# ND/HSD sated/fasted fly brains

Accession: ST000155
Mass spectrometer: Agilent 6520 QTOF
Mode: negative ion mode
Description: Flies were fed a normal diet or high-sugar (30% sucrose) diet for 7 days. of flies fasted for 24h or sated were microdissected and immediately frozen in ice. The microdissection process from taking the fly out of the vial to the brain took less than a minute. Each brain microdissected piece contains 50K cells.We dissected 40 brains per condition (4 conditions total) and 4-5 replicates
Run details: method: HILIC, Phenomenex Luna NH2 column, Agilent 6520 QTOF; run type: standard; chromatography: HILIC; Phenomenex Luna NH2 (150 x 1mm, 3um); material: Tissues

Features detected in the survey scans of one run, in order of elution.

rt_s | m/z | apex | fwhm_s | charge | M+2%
1260 | 318.890 | 6.1e2 | 16 | - | -
1262 | 416.966 | 1.1e3 | 10 | - | -
1262 | 138.937 | 6.4e2 | 21 | - | -
1262 | 252.921 | 5.4e2 | 10 | - | -
1263 | 137.023 | 9.5e2 | 10 | - | -
1263 | 137.938 | 9.2e2 | 34 | - | -
1263 | 476.839 | 8.6e2 | 41 | - | -
1263 | 432.832 | 7.3e2 | 17 | - | -
1263 | 491.799 | 7.3e2 | 27 | - | -
1263 | 353.852 | 7.1e2 | 11 | - | -
1263 | 177.042 | 5.3e2 | 8 | - | -
1264 | 186.976 | 1.1e3 | 15 | - | -
1264 | 181.014 | 8.3e2 | 11 | - | -
1264 | 535.811 | 6.3e2 | 37 | - | -
1264 | 612.781 | 5.1e2 | 19 | - | -
1264 | 416.875 | 4.8e2 | 6 | - | -
1265 | 413.826 | 5.7e2 | 12 | - | -
1265 | 552.804 | 5.1e2 | 16 | - | -
1266 | 257.929 | 7.2e2 | 10 | - | -
1266 | 440.873 | 5.5e2 | 44 | - | -
1266 | 350.858 | 5.4e2 | 11 | - | -
1266 | 285.093 | 5.0e2 | 7 | - | -
1267 | 416.961 | 1.1e3 | 26 | - | -
1267 | 706.992 | 5.6e2 | 27 | - | -
1267 | 209.934 | 5.1e2 | 32 | - | -
1269 | 1015.979 | 5.5e2 | 17 | - | -
1269 | 193.053 | 5.2e2 | 34 | - | -
1270 | 173.077 | 9.8e2 | 43 | - | -
1270 | 177.039 | 5.7e2 | 12 | - | -
1271 | 372.866 | 1.2e3 | 33 | - | -
1271 | 371.868 | 1.2e3 | 38 | - | -
1271 | 152.931 | 6.2e2 | 49 | - | -
1271 | 115.077 | 5.3e2 | 25 | - | -
1272 | 157.123 | 1.2e3 | 51 | - | -
1272 | 984.004 | 6.6e2 | 10 | - | -
1272 | 252.925 | 6.2e2 | 10 | - | -
1273 | 285.046 | 7.7e2 | 9 | - | -
1273 | 967.999 | 5.7e2 | 35 | - | -
1274 | 414.867 | 1.2e3 | 14 | - | -
1275 | 306.076 | 6.9e2 | 10 | - | -
1276 | 285.099 | 6.2e2 | 31 | - | -
1278 | 176.046 | 1.1e3 | 58 | - | -
1278 | 552.810 | 8.9e2 | 11 | - | -
1279 | 330.906 | 7.8e2 | 19 | - | -
1279 | 444.861 | 5.0e2 | 8 | - | -
1280 | 196.904 | 1.1e3 | 57 | - | -
1280 | 295.887 | 6.2e2 | 16 | - | -
1280 | 289.908 | 5.5e2 | 7 | - | -
1280 | 551.775 | 5.4e2 | 11 | - | -
1280 | 275.882 | 5.0e2 | 17 | - | -
1281 | 168.963 | 5.9e2 | 21 | - | -
1281 | 306.074 | 5.4e2 | 23 | - | -
1281 | 78.044 | 5.0e2 | 22 | - | -
1282 | 353.857 | 1.0e3 | 39 | - | -
1282 | 116.962 | 8.2e2 | 36 | - | -
1282 | 432.832 | 7.3e2 | 17 | - | -
1282 | 212.916 | 7.3e2 | 9 | - | -
1283 | 137.026 | 1.1e3 | 14 | - | -
1283 | 594.775 | 6.8e2 | 72 | - | -
1283 | 283.264 | 6.6e2 | 44 | - | -
1283 | 176.897 | 5.7e2 | 6 | - | -
1284 | 177.041 | 1.0e3 | 12 | - | -
1284 | 252.923 | 9.7e2 | 11 | - | -
1284 | 378.987 | 6.1e2 | 9 | - | -
1285 | 352.996 | 1.1e3 | 11 | - | -
1285 | 330.900 | 1.0e3 | 13 | - | -
1285 | 390.868 | 8.0e2 | 19 | - | -
1285 | 133.014 | 5.5e2 | 12 | - | -
1285 | 94.981 | 5.0e2 | 56 | - | -
1286 | 454.919 | 7.7e2 | 5 | - | -
1286 | 430.970 | 7.3e2 | 9 | - | -
1286 | 350.856 | 7.3e2 | 28 | - | -
1286 | 394.949 | 6.8e2 | 11 | - | -
1286 | 248.040 | 6.5e2 | 6 | - | -
1286 | 456.967 | 6.4e2 | 11 | - | -
1286 | 586.930 | 5.0e2 | 7 | - | -
1287 | 194.936 | 1.1e3 | 39 | - | -
1287 | 360.979 | 9.1e2 | 10 | - | -
1287 | 248.969 | 7.2e2 | 8 | - | -
1287 | 492.796 | 6.8e2 | 15 | - | -
1287 | 508.949 | 6.8e2 | 9 | - | -
1287 | 532.895 | 6.1e2 | 5 | - | -
1287 | 275.877 | 5.6e2 | 10 | - | -
1288 | 235.180 | 5.6e2 | 6 | - | -
1288 | 491.802 | 5.3e2 | 12 | - | -
1288 | 257.009 | 5.1e2 | 10 | - | -
1289 | 395.869 | 1.2e3 | 53 | - | -
1289 | 272.880 | 1.2e3 | 28 | - | -
1289 | 535.807 | 1.1e3 | 46 | - | -
1289 | 171.139 | 7.3e2 | 43 | - | -
1289 | 533.813 | 6.6e2 | 30 | - | -
1289 | 438.955 | 6.6e2 | 7 | - | -
1289 | 518.847 | 6.2e2 | 67 | - | -
1290 | 431.834 | 7.0e2 | 38 | - | -
1290 | 116.928 | 4.9e2 | 21 | - | -
1291 | 353.860 | 9.2e2 | 22 | - | -
1292 | 414.869 | 1.2e3 | 21 | - | -
1292 | 330.904 | 1.1e3 | 11 | - | -
1292 | 59.015 | 7.5e2 | 17 | - | -
1292 | 442.866 | 6.3e2 | 9 | - | -
1292 | 245.007 | 5.1e2 | 6 | - | -
1293 | 552.816 | 8.0e2 | 5 | - | -
1293 | 270.932 | 7.3e2 | 6 | - | -
1294 | 214.915 | 1.1e3 | 15 | - | -
1294 | 208.070 | 7.0e2 | 40 | - | -
1295 | 536.808 | 8.5e2 | 25 | - | -
1295 | 807.994 | 6.3e2 | 75 | - | -
1296 | 214.996 | 7.1e2 | 10 | - | -
1296 | 997.011 | 4.9e2 | 17 | - | -
1297 | 781.021 | 9.4e2 | 6 | - | -
1297 | 765.053 | 6.5e2 | 10 | - | -
1297 | 416.872 | 5.1e2 | 27 | - | -
1298 | 252.926 | 7.8e2 | 9 | - | -
1298 | 390.865 | 5.7e2 | 15 | - | -
1299 | 1031.981 | 5.5e2 | 40 | - | -
1300 | 157.124 | 1.2e3 | 66 | - | -
1300 | 134.048 | 1.1e3 | 6 | - | -
1300 | 578.813 | 6.7e2 | 22 | 1 | -
1300 | 291.086 | 5.9e2 | 18 | - | -
1301 | 285.047 | 6.8e2 | 32 | - | -
1301 | 283.268 | 6.7e2 | 6 | - | -
1302 | 450.949 | 8.9e2 | 9 | - | -
1302 | 657.979 | 7.7e2 | 12 | - | -
1302 | 73.031 | 6.2e2 | 11 | - | -
1302 | 143.108 | 5.6e2 | 34 | - | -
1303 | 371.975 | 1.1e3 | 13 | - | -
1303 | 138.936 | 9.4e2 | 61 | - | -
1303 | 155.061 | 7.2e2 | 82 | - | -
1303 | 248.970 | 7.1e2 | 14 | - | -
1303 | 580.904 | 6.8e2 | 9 | - | -
1304 | 373.970 | 7.1e2 | 17 | - | -
1304 | 374.972 | 5.3e2 | 14 | - | -
1305 | 329.029 | 7.2e2 | 12 | - | -
1305 | 291.090 | 5.8e2 | 9 | - | -
1307 | 345.013 | 5.7e2 | 14 | - | -
1308 | 196.037 | 1.2e3 | 10 | - | -
1308 | 173.077 | 1.1e3 | 46 | - | -
1308 | 362.055 | 7.5e2 | 7 | - | -
1308 | 270.932 | 7.5e2 | 6 | - | -
1308 | 199.045 | 6.8e2 | 15 | - | -
1308 | 300.019 | 6.7e2 | 7 | - | -
1309 | 377.995 | 1.0e3 | 10 | - | -
1309 | 288.954 | 7.8e2 | 10 | - | -
1309 | 444.913 | 7.4e2 | 10 | - | -
1309 | 199.039 | 6.0e2 | 10 | - | -
1309 | 179.027 | 5.9e2 | 13 | - | -
1310 | 414.863 | 1.0e3 | 7 | - | -
1310 | 304.919 | 8.6e2 | 8 | - | -
1310 | 456.965 | 7.7e2 | 12 | - | -
1311 | 508.949 | 9.0e2 | 12 | - | -
1311 | 155.061 | 7.2e2 | 25 | - | -
1311 | 478.873 | 6.7e2 | 8 | - | -
1311 | 318.885 | 6.1e2 | 12 | - | -
1311 | 794.006 | 6.1e2 | 9 | - | -
1311 | 400.905 | 5.5e2 | 15 | - | -
1311 | 314.888 | 5.5e2 | 12 | - | -
1311 | 177.041 | 4.9e2 | 17 | - | -
1312 | 222.942 | 6.3e2 | 14 | - | -
1312 | 175.954 | 6.2e2 | 15 | - | -
1312 | 152.933 | 5.4e2 | 34 | - | -
1314 | 612.789 | 5.7e2 | 8 | - | -
1315 | 552.816 | 7.7e2 | 39 | - | -
1315 | 168.961 | 5.5e2 | 7 | - | -
1316 | 432.829 | 7.7e2 | 32 | - | -
1316 | 413.874 | 5.1e2 | 10 | - | -
1317 | 252.926 | 9.0e2 | 14 | - | -
1317 | 413.826 | 6.0e2 | 10 | - | -
1317 | 143.108 | 5.9e2 | 27 | - | -
1318 | 496.897 | 1.2e3 | 14 | - | -
1318 | 214.917 | 1.2e3 | 6 | - | -
1318 | 176.045 | 9.8e2 | 40 | - | -
1318 | 257.922 | 8.2e2 | 11 | - | -
1319 | 248.974 | 6.1e2 | 4 | - | -
1319 | 235.181 | 5.8e2 | 21 | - | -
1319 | 362.050 | 5.5e2 | 11 | - | -
1319 | 275.880 | 5.4e2 | 13 | - | -
1320 | 165.135 | 1.1e3 | 99 | - | -
1320 | 366.890 | 9.1e2 | 8 | - | -
1320 | 455.834 | 5.0e2 | 12 | - | -
1321 | 1015.984 | 6.0e2 | 63 | - | -
1321 | 457.829 | 5.9e2 | 34 | - | -
1323 | 1062.018 | 5.7e2 | 27 | - | -
1323 | 496.907 | 5.6e2 | 7 | - | -
1324 | 194.938 | 1.1e3 | 35 | - | -
1324 | 416.867 | 5.5e2 | 41 | - | -
1325 | 881.024 | 5.5e2 | 28 | - | -
1325 | 248.970 | 5.2e2 | 15 | - | -
1326 | 491.801 | 7.1e2 | 41 | - | -
1327 | 259.919 | 8.2e2 | 12 | - | -
1327 | 253.018 | 8.0e2 | 14 | - | -
1327 | 416.961 | 7.6e2 | 12 | - | -
1327 | 807.993 | 5.8e2 | 32 | - | -
1328 | 174.058 | 5.2e2 | 19 | - | -
1329 | 390.863 | 5.5e2 | 27 | - | -
1330 | 176.043 | 1.2e3 | 12 | - | -
1330 | 59.014 | 7.6e2 | 20 | - | -
1330 | 416.874 | 5.3e2 | 10 | - | -
1330 | 329.035 | 5.2e2 | 15 | - | -
1331 | 413.833 | 9.4e2 | 8 | - | -
1331 | 350.854 | 5.6e2 | 14 | - | -
1332 | 177.042 | 6.9e2 | 6 | - | -
1332 | 260.921 | 6.4e2 | 22 | - | -
1332 | 440.872 | 5.7e2 | 41 | - | -
1333 | 116.962 | 1.1e3 | 45 | - | -
1333 | 155.059 | 6.6e2 | 7 | - | -
1333 | 168.964 | 6.2e2 | 39 | - | -
1333 | 123.035 | 5.6e2 | 16 | - | -
1334 | 252.923 | 6.8e2 | 8 | - | -
1334 | 480.882 | 6.3e2 | 9 | - | -
1334 | 557.863 | 5.6e2 | 14 | - | -
1335 | 235.920 | 5.2e2 | 17 | - | -
1336 | 402.907 | 1.2e3 | 9 | - | -
1336 | 382.896 | 9.4e2 | 6 | - | -
1336 | 556.859 | 8.8e2 | 9 | - | -
1336 | 460.872 | 6.3e2 | 11 | - | -
1337 | 324.931 | 1.1e3 | 5 | - | -
1337 | 431.837 | 6.4e2 | 8 | - | -
1337 | 497.896 | 6.1e2 | 10 | - | -
1338 | 496.898 | 8.7e2 | 10 | - | -
1338 | 246.954 | 8.3e2 | 7 | - | -
1338 | 461.875 | 5.4e2 | 8 | - | -
1338 | 378.990 | 5.2e2 | 12 | - | -
1339 | 150.939 | 8.1e2 | 60 | - | -
1339 | 574.876 | 5.7e2 | 6 | - | -
1340 | 138.934 | 9.9e2 | 25 | - | -
1340 | 270.934 | 8.0e2 | 8 | - | -
1342 | 983.998 | 8.0e2 | 26 | - | -
1343 | 968.006 | 6.0e2 | 13 | - | -
1345 | 431.835 | 6.8e2 | 11 | - | -
1345 | 313.898 | 5.2e2 | 22 | - | -
1346 | 491.797 | 8.2e2 | 12 | - | -
1346 | 494.940 | 7.2e2 | 21 | - | -
1346 | 390.870 | 5.8e2 | 9 | - | -
1346 | 295.887 | 5.0e2 | 18 | - | -
1346 | 551.769 | 4.9e2 | 22 | - | -
1347 | 290.905 | 4.9e2 | 17 | - | -
1349 | 492.801 | 7.6e2 | 18 | - | -
1349 | 413.872 | 5.3e2 | 4 | - | -
1349 | 248.971 | 5.1e2 | 7 | - | -
1350 | 312.979 | 6.3e2 | 16 | - | -
1350 | 252.923 | 5.3e2 | 7 | - | -
1351 | 442.869 | 9.8e2 | 20 | - | -
1351 | 413.826 | 8.3e2 | 19 | - | -
1352 | 152.931 | 6.5e2 | 9 | - | -
1352 | 233.063 | 5.2e2 | 13 | - | -
1353 | 553.805 | 5.7e2 | 8 | - | -
1354 | 259.921 | 6.9e2 | 32 | - | -
1354 | 285.100 | 5.6e2 | 4 | - | -
1355 | 330.900 | 9.8e2 | 23 | - | -
1355 | 494.937 | 7.4e2 | 22 | - | -
1356 | 287.911 | 1.1e3 | 46 | - | -
1356 | 143.108 | 7.4e2 | 29 | - | -
1356 | 312.985 | 6.9e2 | 15 | - | -
1357 | 415.871 | 7.2e2 | 34 | - | -
1358 | 390.859 | 6.1e2 | 8 | - | -
1358 | 260.920 | 5.3e2 | 9 | - | -
1359 | 318.889 | 5.7e2 | 32 | - | -
1359 | 192.023 | 5.6e2 | 18 | - | -
1359 | 672.741 | 5.2e2 | 7 | - | -
1360 | 212.913 | 1.2e3 | 35 | - | -
1360 | 613.785 | 5.0e2 | 42 | - | -
1361 | 629.758 | 5.1e2 | 17 | - | -
1362 | 116.927 | 5.3e2 | 12 | - | -
1362 | 672.752 | 5.2e2 | 20 | - | -
1363 | 175.956 | 5.1e2 | 12 | - | -
1364 | 440.872 | 7.2e2 | 7 | - | -
1364 | 458.831 | 5.7e2 | 38 | - | -
1364 | 1031.985 | 5.4e2 | 34 | - | -
1365 | 255.232 | 8.2e2 | 9 | - | -
1366 | 518.846 | 7.6e2 | 24 | - | -
1366 | 260.917 | 5.2e2 | 6 | - | -
1367 | 253.021 | 9.7e2 | 20 | - | -
1367 | 742.071 | 5.5e2 | 24 | - | -
1367 | 1062.016 | 5.0e2 | 32 | - | -
1368 | 194.936 | 1.2e3 | 38 | - | -
1368 | 353.858 | 1.1e3 | 33 | - | -
1368 | 257.926 | 9.8e2 | 89 | - | -
1368 | 628.750 | 6.7e2 | 15 | - | -
1368 | 374.859 | 6.3e2 | 26 | - | -
1369 | 448.003 | 1.1e3 | 13 | - | -
1369 | 413.824 | 1.0e3 | 5 | - | -
1369 | 171.139 | 7.2e2 | 26 | - | -
1369 | 283.264 | 7.0e2 | 37 | - | -
1369 | 659.953 | 7.0e2 | 9 | - | -
1369 | 252.922 | 6.8e2 | 24 | - | -
1369 | 477.841 | 6.0e2 | 25 | - | -
1369 | 209.068 | 4.9e2 | 14 | - | -
1370 | 473.843 | 1.2e3 | 23 | - | -
1370 | 291.084 | 9.1e2 | 10 | - | -
1370 | 390.864 | 8.8e2 | 6 | - | -
1370 | 208.071 | 8.4e2 | 53 | - | -
1370 | 553.815 | 5.7e2 | 13 | - | -
1370 | 630.783 | 5.4e2 | 28 | - | -
1371 | 291.088 | 8.7e2 | 13 | - | -
1371 | 415.877 | 7.8e2 | 14 | - | -
1371 | 485.990 | 7.6e2 | 8 | - | -
1371 | 637.942 | 5.9e2 | 9 | - | -
1371 | 656.783 | 5.9e2 | 12 | - | -
1371 | 158.925 | 4.9e2 | 9 | - | -
1372 | 272.883 | 1.0e3 | 24 | - | -
1372 | 595.776 | 6.7e2 | 52 | - | -
1372 | 350.858 | 6.6e2 | 7 | - | -
1373 | 346.054 | 7.5e2 | 6 | - | -
1373 | 508.813 | 5.8e2 | 28 | - | -
1374 | 168.962 | 6.2e2 | 14 | - | -
1374 | 881.022 | 5.3e2 | 18 | - | -
1375 | 691.977 | 9.6e2 | 89 | - | -
1375 | 174.058 | 6.3e2 | 25 | - | -
1375 | 330.847 | 6.2e2 | 32 | - | -
1375 | 638.784 | 5.2e2 | 43 | - | -
1376 | 533.811 | 9.8e2 | 54 | - | -
1376 | 296.884 | 5.2e2 | 9 | - | -
1377 | 270.933 | 7.7e2 | 8 | - | -
1377 | 318.889 | 7.2e2 | 38 | - | -
1377 | 235.920 | 5.9e2 | 38 | - | -
1378 | 492.801 | 8.7e2 | 25 | - | -
1378 | 260.921 | 7.4e2 | 20 | - | -
1378 | 390.868 | 6.0e2 | 10 | - | -
1378 | 254.905 | 5.8e2 | 12 | - | -
1378 | 209.933 | 5.1e2 | 24 | - | -
1380 | 287.914 | 8.7e2 | 15 | - | -
1380 | 491.802 | 8.6e2 | 48 | - | -
1380 | 259.922 | 7.0e2 | 21 | - | -
1381 | 494.937 | 5.8e2 | 21 | - | -
1381 | 477.835 | 5.6e2 | 5 | - | -
1382 | 177.042 | 6.5e2 | 24 | - | -
1383 | 413.825 | 1.1e3 | 23 | - | -
1383 | 295.888 | 7.8e2 | 48 | - | -
1383 | 408.874 | 5.1e2 | 10 | - | -
1384 | 413.872 | 6.2e2 | 7 | - | -
1385 | 272.881 | 1.1e3 | 58 | - | -
1385 | 275.882 | 7.0e2 | 10 | - | -
1385 | 249.019 | 5.1e2 | 19 | - | -
1386 | 521.983 | 7.0e2 | 39 | - | -
1386 | 94.982 | 6.5e2 | 57 | - | -
1386 | 171.139 | 5.6e2 | 11 | - | -
1387 | 287.910 | 8.9e2 | 12 | - | -
1387 | 212.914 | 8.4e2 | 12 | - | -
1388 | 440.872 | 6.3e2 | 31 | - | -
1389 | 233.065 | 5.4e2 | 14 | - | -
1389 | 628.752 | 5.1e2 | 10 | - | -
1389 | 134.974 | 4.9e2 | 17 | - | -
1390 | 208.074 | 6.2e2 | 8 | - | -
1390 | 416.963 | 6.0e2 | 24 | - | -
1390 | 283.268 | 5.9e2 | 20 | - | -
1391 | 408.877 | 6.3e2 | 20 | - | -
1391 | 252.924 | 5.8e2 | 6 | - | -
1392 | 415.871 | 7.1e2 | 15 | - | -
1392 | 404.978 | 6.5e2 | 16 | - | -
1392 | 440.880 | 6.1e2 | 18 | - | -
1393 | 382.966 | 5.4e2 | 13 | - | -
1393 | 184.986 | 5.1e2 | 17 | - | -
1394 | 372.966 | 5.3e2 | 10 | - | -
1394 | 96.971 | 5.1e2 | 12 | - | -
1395 | 116.963 | 9.3e2 | 35 | - | -
1395 | 656.794 | 5.7e2 | 17 | - | -
1395 | 350.857 | 5.1e2 | 23 | - | -
1396 | 578.816 | 8.3e2 | 75 | - | -
1396 | 302.050 | 6.5e2 | 15 | - | -
1396 | 193.054 | 5.8e2 | 16 | - | -
1396 | 152.931 | 5.6e2 | 11 | - | -
1396 | 314.895 | 5.6e2 | 25 | - | -
1397 | 272.884 | 1.1e3 | 10 | - | -
1397 | 330.900 | 9.5e2 | 12 | - | -
1397 | 390.864 | 9.1e2 | 15 | - | -
1397 | 138.937 | 8.7e2 | 10 | - | -
1397 | 177.040 | 7.0e2 | 7 | - | -
1397 | 708.773 | 4.9e2 | 37 | - | -
1398 | 270.932 | 1.2e3 | 35 | - | -
1398 | 276.878 | 6.5e2 | 22 | - | -
1398 | 630.783 | 5.4e2 | 26 | - | -
1399 | 171.138 | 6.4e2 | 10 | - | -
1399 | 168.963 | 6.2e2 | 22 | - | -
1399 | 373.862 | 5.6e2 | 29 | - | -
1399 | 807.989 | 5.1e2 | 59 | - | -
1400 | 320.062 | 1.1e3 | 8 | - | -
1400 | 628.744 | 8.7e2 | 28 | 1 | -
1400 | 208.070 | 6.4e2 | 22 | - | -
1400 | 176.932 | 6.3e2 | 11 | - | -
1400 | 672.751 | 5.7e2 | 18 | - | -
1401 | 330.905 | 1.2e3 | 14 | - | -
1401 | 343.994 | 8.2e2 | 19 | - | -
1401 | 233.061 | 6.2e2 | 15 | - | -
1402 | 537.806 | 5.0e2 | 13 | - | -
1403 | 259.922 | 8.9e2 | 34 | - | -
1403 | 167.024 | 6.6e2 | 29 | - | -
1403 | 209.936 | 4.9e2 | 13 | - | -
1404 | 312.979 | 7.4e2 | 8 | - | -
1407 | 413.828 | 9.4e2 | 9 | - | -
1407 | 330.844 | 8.6e2 | 11 | - | -
1407 | 365.888 | 5.4e2 | 30 | - | -
1408 | 194.937 | 1.2e3 | 14 | - | -
1408 | 275.019 | 1.1e3 | 19 | - | -
1408 | 165.135 | 7.9e2 | 18 | - | -
1408 | 175.953 | 5.9e2 | 9 | - | -
1409 | 285.048 | 9.9e2 | 99 | - | -
1409 | 253.018 | 7.0e2 | 15 | - | -
1410 | 374.857 | 7.1e2 | 37 | - | -
1410 | 596.782 | 6.0e2 | 20 | - | -
1411 | 114.927 | 1.1e3 | 89 | - | -
